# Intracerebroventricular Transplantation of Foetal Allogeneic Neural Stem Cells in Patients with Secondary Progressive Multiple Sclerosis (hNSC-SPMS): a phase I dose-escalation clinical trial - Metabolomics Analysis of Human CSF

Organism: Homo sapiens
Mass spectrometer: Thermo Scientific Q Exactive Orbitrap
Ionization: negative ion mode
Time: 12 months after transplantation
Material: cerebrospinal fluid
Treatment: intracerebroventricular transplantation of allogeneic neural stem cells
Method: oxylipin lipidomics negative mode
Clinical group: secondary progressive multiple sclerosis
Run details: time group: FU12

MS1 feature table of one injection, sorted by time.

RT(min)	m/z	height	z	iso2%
0.04	125.8991	2.7e4	-	-
0.06	135.9010	2.4e4	-	-
0.06	269.9950	2.3e4	-	-
0.08	145.0506	6.0e4	-	-
0.12	336.8593	2.5e4	-	-
0.12	346.0564	2.5e4	-	-
0.14	131.0355	8.4e4	-	-
0.14	199.8992	2.3e4	-	-
0.14	279.8622	2.3e4	-	-
0.16	223.1199	2.8e4	-	-
0.16	217.9517	2.6e4	-	-
0.18	122.0600	2.6e4	-	-
0.20	255.9348	2.3e4	-	-
0.20	225.0076	2.3e4	-	-
0.20	229.1445	2.6e4	-	-
0.21	256.9995	2.2e4	-	-
0.22	252.1356	2.7e4	-	-
0.22	237.0994	2.2e4	-	-
0.24	213.8876	2.3e4	-	-
0.24	297.9012	2.3e4	-	-
0.27	243.1251	2.3e4	-	-
0.29	334.8799	2.3e4	-	-
0.30	299.9794	2.9e4	-	-
0.30	249.1359	2.8e4	-	-
0.31	204.9660	2.3e4	-	-
0.32	219.1250	2.8e4	-	-
0.32	251.1152	2.6e4	-	-
0.32	217.9518	2.3e4	-	-
0.33	156.9985	2.3e4	-	-
0.34	245.1044	3.6e4	-	-
0.34	196.0724	2.9e4	-	-
0.34	263.1153	2.6e4	-	-
0.34	346.0565	2.5e4	-	-
0.34	122.0713	2.4e4	-	-
0.34	131.0353	1.5e5	-	-
0.34	230.1046	3.5e4	-	-
0.34	213.0884	2.5e4	-	-
0.34	274.1316	2.5e4	-	-
0.34	215.0533	2.5e4	-	-
0.35	213.0778	3.3e4	-	-
0.35	149.0541	2.9e4	-	-
0.35	218.1045	2.5e4	-	-
0.35	208.9532	2.4e4	-	-
0.36	121.0508	1.5e5	-	-
0.36	219.0886	5.0e4	-	-
0.36	158.0716	3.4e4	-	-
0.36	116.0342	3.3e4	-	-
0.36	167.0456	3.3e4	-	-
0.36	212.0938	2.4e4	-	-
0.36	172.0622	4.7e4	-	-
0.36	104.0422	3.8e4	-	-
0.36	259.9992	3.2e4	-	-
0.36	147.0305	2.4e4	-	-
0.36	249.0996	2.4e4	-	-
0.36	159.0304	2.4e4	-	-
0.37	166.0615	1.1e5	-	-
0.37	140.0456	1.1e5	-	-
0.37	107.0432	9.6e4	-	-
0.37	202.0731	7.6e4	-	-
0.37	173.0462	7.1e4	-	-
0.37	150.0300	6.6e4	-	-
0.37	216.0889	6.2e4	-	-
0.37	126.0298	5.6e4	-	-
0.37	142.0401	4.8e4	-	-
0.37	151.0616	4.7e4	-	-
0.37	120.0192	4.7e4	-	-
0.37	158.0352	4.3e4	-	-
0.37	232.0840	3.7e4	-	-
0.37	174.0773	3.5e4	-	-
0.37	188.0573	3.5e4	-	-
0.37	183.0668	3.4e4	-	-
0.37	168.0406	3.2e4	-	-
0.37	167.0567	2.8e4	-	-
0.37	108.0555	2.6e4	-	-
0.37	117.0447	2.5e4	-	-
0.37	225.0889	2.4e4	-	-
0.37	162.0778	2.3e4	-	-
0.38	163.0618	2.5e5	-	-
0.38	175.0619	1.5e5	-	-
0.38	157.0512	1.2e5	-	-
0.38	160.0509	1.2e5	-	-
0.38	147.0668	1.1e5	-	-
0.38	133.0510	1.1e5	-	-
0.38	119.0240	1.0e5	-	-
0.38	201.0777	7.9e4	-	-
0.38	138.0299	6.7e4	-	-
0.38	172.0510	4.4e4	-	-
0.38	200.0937	3.1e4	-	-
0.38	210.0782	3.0e4	-	-
0.38	260.1157	2.9e4	-	-
0.38	180.0409	2.8e4	-	-
0.38	258.1000	2.5e4	-	-
0.38	115.0290	2.3e4	-	-
0.38	164.0458	1.1e5	-	-
0.38	187.0620	1.0e5	-	-
0.38	111.0188	8.8e4	-	-
0.38	146.0351	8.3e4	-	-
0.38	176.0459	5.6e4	-	-
0.38	199.0621	3.7e4	-	-
0.38	231.0886	3.7e4	-	-
0.38	162.0302	3.1e4	-	-
0.38	244.0842	2.6e4	-	-
0.38	209.0676	2.5e4	-	-
0.38	234.0998	2.5e4	-	-
0.38	170.8326	2.3e4	-	-
0.39	134.0350	2.9e5	1	-
0.39	136.0506	2.9e5	1	-
0.39	122.0349	2.7e5	-	-
0.39	107.0351	1.4e5	-	-
0.39	137.0347	1.3e5	-	-
0.39	189.0777	1.2e5	-	-
0.39	118.0399	1.2e5	-	-
0.39	152.0457	1.1e5	-	-
0.39	161.0461	7.3e4	-	-
0.39	205.0728	7.0e4	-	-
0.39	179.0568	6.9e4	-	-
0.39	141.0296	6.0e4	-	-
0.39	224.0315	6.0e4	-	-
0.39	191.0570	5.9e4	-	-
0.39	149.0348	4.9e4	-	-
0.39	214.0732	4.7e4	-	-
0.39	190.0618	4.3e4	-	-
0.39	217.0728	4.0e4	-	-
0.39	203.0570	3.9e4	-	-
0.39	194.0566	3.4e4	-	-
0.39	118.9651	3.2e4	-	-
0.39	169.0510	3.0e4	-	-
0.39	220.0839	2.9e4	-	-
0.39	242.1047	2.9e4	-	-
0.39	144.9225	2.7e4	-	-
0.39	246.0998	2.7e4	-	-
0.39	271.2283	2.7e4	-	-
0.39	218.0682	2.6e4	-	-
0.40	145.0512	2.0e5	-	-
0.40	149.0460	9.3e4	-	-
0.40	178.0616	8.4e4	-	-
0.40	193.0727	6.9e4	-	-
0.40	123.0189	6.9e4	-	-
0.40	156.0559	4.5e4	-	-
0.40	190.0730	4.5e4	-	-
0.40	137.0458	3.5e4	-	-
0.40	182.0566	3.3e4	-	-
0.40	551.1485	2.8e4	-	-
0.40	170.0565	2.7e4	-	-
0.40	241.0840	2.6e4	-	-
0.40	160.0618	2.5e4	-	-
0.40	135.0294	2.5e4	-	-
0.40	168.0660	2.5e4	-	-
0.40	240.0892	2.3e4	-	-
0.40	144.0558	8.9e4	-	-
0.40	228.0890	4.1e4	-	-
0.40	135.0190	3.5e4	-	-
0.40	153.0297	2.9e4	-	-
0.40	181.0725	2.9e4	-	-
0.40	186.0668	2.8e4	-	-
0.40	184.0623	2.6e4	-	-
0.40	200.0574	2.4e4	-	-
0.40	143.0354	2.3e4	-	-
0.41	119.0338	1.8e5	-	-
0.41	171.0669	1.3e5	-	-
0.41	186.0780	5.3e4	-	-
0.41	204.0888	3.6e4	-	-
0.41	163.0506	3.1e4	-	-
0.41	257.9585	2.8e4	-	-
0.42	198.0781	4.1e4	-	-
0.42	135.0666	3.0e4	-	-
0.42	208.0725	2.9e4	-	-
0.42	131.0432	2.6e4	-	-
0.42	204.0776	3.5e4	-	-
0.42	129.0295	3.2e4	-	-
0.42	237.0993	2.9e4	-	-
0.42	420.8417	2.6e4	-	-
0.42	225.0075	2.3e4	-	-
0.43	215.0531	2.9e4	-	-
0.43	162.9326	2.9e4	-	-
0.43	244.1205	2.9e4	-	-
0.44	112.0504	2.9e4	-	-
0.44	594.1238	2.6e4	-	-
0.44	227.0937	2.4e4	-	-
0.44	201.0878	2.3e4	-	-
0.44	233.9308	2.3e4	-	-
0.45	181.0613	2.9e4	-	-
0.45	356.8312	2.4e4	-	-
0.45	141.9116	2.3e4	-	-
0.46	195.0883	2.8e4	-	-
0.46	140.0582	2.6e4	-	-
0.46	285.0656	2.2e4	-	-
0.46	219.1249	3.2e4	-	-
0.46	259.1203	3.0e4	-	-
0.46	202.1082	2.5e4	-	-
0.46	211.9080	2.4e4	-	-
0.47	151.0698	3.0e4	-	-
0.47	297.9013	2.4e4	-	-
0.47	201.1129	2.3e4	-	-
0.48	193.1090	3.3e4	-	-
0.48	243.1251	2.5e4	-	-
0.48	143.0816	3.6e4	-	-
0.48	209.1042	2.9e4	-	-
0.48	232.1203	2.6e4	-	-
0.48	170.0816	2.4e4	-	-
0.49	192.1138	3.7e4	-	-
0.49	238.1198	2.6e4	-	-
0.49	273.1361	2.3e4	-	-
0.49	308.8649	2.4e4	-	-
0.49	166.0866	2.3e4	-	-
0.50	140.0820	2.6e4	-	-
0.50	256.1306	2.5e4	-	-
0.51	210.1246	3.0e4	-	-
0.51	257.9947	2.3e4	-	-
0.52	146.0814	3.4e4	-	-
0.54	290.9344	9.6e4	-	-
0.54	200.9888	8.5e4	-	-
0.54	142.9827	6.2e4	-	-
0.54	286.9577	5.6e4	-	-
0.54	261.0470	4.3e4	-	-
0.54	185.0301	4.0e4	-	-
0.54	200.0048	3.5e4	-	-
0.54	289.9236	3.5e4	-	-
0.54	405.8642	3.4e4	-	-
0.54	210.9497	2.9e4	-	-
0.54	248.1408	2.9e4	-	-
0.55	203.0044	3.3e5	1	18
0.55	131.9834	2.5e5	-	-
0.55	129.0033	2.4e5	-	-
0.55	164.9342	2.0e5	-	-
0.55	402.9172	1.8e5	1	28
0.55	217.0203	1.4e5	-	-
0.55	208.9607	1.3e5	-	-
0.55	126.9876	1.1e5	-	-
0.55	361.8921	1.0e5	-	-
0.55	146.9696	8.6e4	-	-
0.55	265.8776	8.3e4	-	-
0.55	154.9828	7.6e4	-	-
0.55	247.0312	7.5e4	-	-
0.55	102.9874	7.0e4	-	-
0.55	391.8837	6.9e4	-	-
0.55	421.8883	6.3e4	-	-
0.55	243.0361	6.2e4	-	-
0.55	184.9028	5.8e4	-	-
0.55	421.8370	5.8e4	-	-
0.55	473.9264	5.6e4	-	-
0.55	303.9387	4.9e4	-	-
0.55	260.9511	4.8e4	-	-
0.55	297.8785	4.5e4	-	-
0.55	305.9276	4.5e4	-	-
0.55	116.9850	4.4e4	-	-
0.55	315.0065	4.2e4	-	-
0.55	369.9604	4.0e4	-	-
0.55	192.9755	3.9e4	-	-
0.55	466.8344	3.7e4	-	-
0.55	298.8844	3.6e4	-	-
0.55	230.9088	3.4e4	-	-
0.55	221.8423	3.2e4	-	-
0.55	188.9887	2.9e4	-	-
0.55	128.0706	2.7e4	-	-
0.55	171.0143	2.7e5	1	16
0.55	389.8870	2.6e5	-	-
0.55	120.9536	1.6e5	-	-
0.55	358.9449	1.4e5	-	-
0.55	136.9391	1.3e5	-	-
0.55	278.9153	1.2e5	-	-
0.55	500.9205	1.2e5	-	-
0.55	302.9300	1.2e5	-	-
0.55	255.9802	1.0e5	-	-
0.55	155.9781	9.8e4	-	-
0.55	501.9217	7.6e4	-	-
0.55	289.9494	7.2e4	-	-
0.55	294.9466	7.2e4	-	-
0.55	247.9114	7.1e4	-	-
0.55	313.9223	7.0e4	-	-
0.55	529.0912	5.7e4	1	-
0.55	253.9645	5.5e4	-	-
0.55	269.9597	5.3e4	-	-
0.55	498.9409	5.0e4	-	-
0.55	459.8714	4.8e4	-	-
0.55	390.9341	4.7e4	-	-
0.55	279.9122	4.4e4	-	-
0.55	516.8974	4.3e4	-	-
0.55	201.0252	4.1e4	-	-
0.55	422.8868	4.0e4	-	-
0.55	361.9433	3.8e4	-	-
0.55	330.9758	3.7e4	-	-
0.55	597.0114	3.4e4	-	-
0.55	470.9045	2.9e4	-	-
0.55	255.1353	2.9e4	-	-
0.55	309.9048	2.7e4	-	-
0.55	670.0300	2.6e4	-	-
0.55	100.9323	2.6e4	-	-
0.55	184.0974	2.5e4	-	-
0.56	322.9418	2.5e5	1	32
0.56	284.9957	2.2e5	1	25
0.56	384.9607	1.9e5	-	-
0.56	418.8897	1.5e5	1	48
0.56	231.9162	1.3e5	-	-
0.56	276.9543	1.2e5	-	-
0.56	472.9252	1.1e5	-	-
0.56	164.9437	1.1e5	-	-
0.56	502.9180	9.2e4	1	-
0.56	216.9690	9.1e4	-	-
0.56	314.9701	8.5e4	-	-
0.56	385.9619	8.4e4	-	-
0.56	278.9252	8.4e4	-	-
0.56	256.9642	8.1e4	-	-
0.56	503.8677	7.6e4	1	41
0.56	360.9420	6.1e4	-	-
0.56	359.9459	5.7e4	-	-
0.56	263.9177	5.5e4	-	-
0.56	122.9510	5.2e4	-	-
0.56	308.8864	5.0e4	-	-
0.56	308.9052	4.9e4	-	-
0.56	229.0204	4.7e4	-	-
0.56	280.9130	4.5e4	-	-
0.56	236.9326	4.5e4	-	-
0.56	219.8453	4.4e4	-	-
0.56	267.8749	4.4e4	-	-
0.56	401.9506	4.3e4	-	-
0.56	416.9104	4.3e4	-	-
0.56	398.9759	4.3e4	-	-
0.56	426.9192	4.2e4	-	-
0.56	249.9784	4.2e4	-	-
0.56	216.9952	3.8e4	-	-
0.56	266.9253	3.8e4	-	-
0.56	331.0012	3.8e4	-	-
0.56	266.8856	3.6e4	-	-
0.56	427.9030	3.6e4	-	-
0.56	296.8772	3.4e4	-	-
0.56	330.9493	3.4e4	-	-
0.56	363.8896	3.3e4	-	-
0.56	302.9147	3.2e4	-	-
0.56	114.9874	2.5e5	1	-
0.56	276.9142	2.2e5	-	-
0.56	307.9073	1.6e5	-	-
0.56	157.9992	9.3e4	-	-
0.56	234.9351	8.4e4	-	-
0.56	316.9856	8.3e4	-	-
0.56	294.8803	8.1e4	-	-
0.56	376.9108	7.2e4	-	-
0.56	243.9800	6.4e4	-	-
0.56	139.9830	6.3e4	-	-
0.56	458.8697	6.1e4	-	-
0.56	273.9113	5.9e4	-	-
0.56	474.9231	5.9e4	-	-
0.56	248.9191	4.9e4	-	-
0.56	378.9079	4.6e4	-	-
0.56	325.8890	4.0e4	-	-
0.56	260.9189	3.9e4	-	-
0.56	197.0050	3.5e4	-	-
0.56	300.0056	3.3e4	-	-
0.56	347.9279	3.3e4	-	-
0.56	273.4302	3.1e4	-	-
0.56	318.9827	3.1e4	-	-
0.56	287.9700	2.9e4	-	-
0.57	426.9323	1.1e5	1	-
0.57	380.9269	8.4e4	-	-
0.57	175.9681	5.3e4	-	-
0.57	159.1869	4.6e4	-	-
0.57	173.0299	4.6e4	-	-
0.57	168.9985	3.7e4	-	-
0.57	540.9143	3.4e4	-	-
0.58	343.8939	1.8e5	-	-
0.58	457.8746	1.4e5	-	-
0.58	259.0788	1.2e5	-	-
0.58	232.9233	1.1e5	-	-
0.58	338.9675	9.9e4	-	-
0.58	342.9439	7.2e4	-	-
0.58	232.9316	7.0e4	-	-
0.58	607.0397	3.9e4	-	-
0.58	340.9467	2.7e5	-	-
0.58	292.9746	2.1e5	-	-
0.58	270.9924	1.7e5	-	-
0.58	285.0080	6.6e4	-	-
0.58	224.9867	5.9e4	-	-
0.59	612.8964	3.3e5	1	-
0.59	411.8812	2.8e5	-	-
0.59	680.8841	2.6e5	1	35
0.59	258.9160	2.5e5	-	-
0.59	406.9673	1.6e5	-	-
0.59	338.9798	1.0e5	-	-
0.59	306.9901	7.6e4	-	-
0.59	420.9830	7.5e4	-	-
0.59	750.8708	6.5e4	-	-
0.59	192.9283	6.5e4	-	-
0.59	142.9951	5.3e4	-	-
0.59	336.9420	4.3e4	-	-
0.59	114.0185	2.9e4	-	-
0.59	171.0267	2.8e5	-	-
0.59	433.8754	2.3e5	-	-
0.59	748.8709	2.0e5	-	-
0.59	297.9007	1.9e5	-	-
0.59	462.8784	1.9e5	-	-
0.59	254.9169	1.8e5	-	-
0.59	213.0851	1.7e5	-	-
0.59	598.8534	1.7e5	-	-
0.59	501.8631	1.7e5	-	-
0.59	396.8911	1.5e5	-	-
0.59	569.8506	1.5e5	-	-
0.59	254.9264	1.5e5	-	-
0.59	329.9019	1.5e5	-	-
0.59	666.8408	1.4e5	-	-
0.59	224.9991	1.3e5	-	-
